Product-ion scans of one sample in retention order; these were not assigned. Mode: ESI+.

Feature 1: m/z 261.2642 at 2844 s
'242.2366','57'|'237.9292','431'|'233.8659','408'|'232.2110','403'|'215.0546','999'|'183.9915','308'

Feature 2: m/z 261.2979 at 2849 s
'245.0221','297'|'243.2106','395'|'219.9263','223'|'216.2729','999'|'215.2016','126'|'203.1194','587'|'147.1483','426'|'108.1472','137'

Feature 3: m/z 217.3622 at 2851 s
'177.0106','999'|'176.0505','385'|'170.1782','128'|'131.1165','215'

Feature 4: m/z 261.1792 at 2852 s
'243.2047','999'|'242.0545','483'|'225.1484','503'|'220.0230','502'|'219.0222','117'|'197.1170','418'|'192.9606','341'|'187.1173','216'|'151.1479','123'|'109.0225','313'

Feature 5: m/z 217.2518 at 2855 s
'176.0564','999'|'175.0015','946'|'153.1795','276'|'152.0303','134'

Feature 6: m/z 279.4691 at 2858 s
'226.0256','40'|'219.1386','999'|'205.1625','77'|'201.0684','173'|'194.0125','130'|'149.1208','135'

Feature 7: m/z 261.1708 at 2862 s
'243.2195','170'|'243.0164','927'|'237.8646','74'|'220.0859','376'|'219.0417','253'|'215.2078','999'|'213.1163','212'|'203.0827','88'

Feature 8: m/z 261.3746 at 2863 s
'243.1838','398'|'243.0233','999'|'237.9920','222'|'225.1171','703'|'220.1050','674'|'217.1170','873'|'203.1303','483'|'187.1482','318'|'173.2094','151'|'135.1165','129'

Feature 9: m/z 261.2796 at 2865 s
'243.1765','242'|'242.3034','117'|'237.9296','373'|'232.1815','206'|'219.1795','176'|'215.1469','999'|'203.0547','437'|'201.9912','104'|'201.1480','117'|'162.1486','257'

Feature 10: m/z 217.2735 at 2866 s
'194.0241','326'|'193.0232','596'|'188.2390','175'|'175.9802','999'|'175.0808','869'

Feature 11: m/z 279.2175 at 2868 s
'255.9431','80'|'233.1534','54'|'221.0007','58'|'219.1380','999'|'205.0771','112'|'201.1507','86'|'194.0697','84'|'149.0899','227'

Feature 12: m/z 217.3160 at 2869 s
'177.0769','382'|'176.0190','999'|'134.1479','54'

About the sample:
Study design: Plant-insect interaction between Tithonia diversifolia and the butterfly Chlosyne lacinia was profiled by untargeted LC-MS/MS. Extracts of plant leaves and of insect feces, larvae, pupae, butterflies and eggs were compared to follow how plant metabolites are processed.
Sample: run type: blank; method: positive mode, ion trap
Study: C.lacinia e T. diversifolia
Keywords: LC-MS, Chlosyne lacinia, Tithonia diversifolia
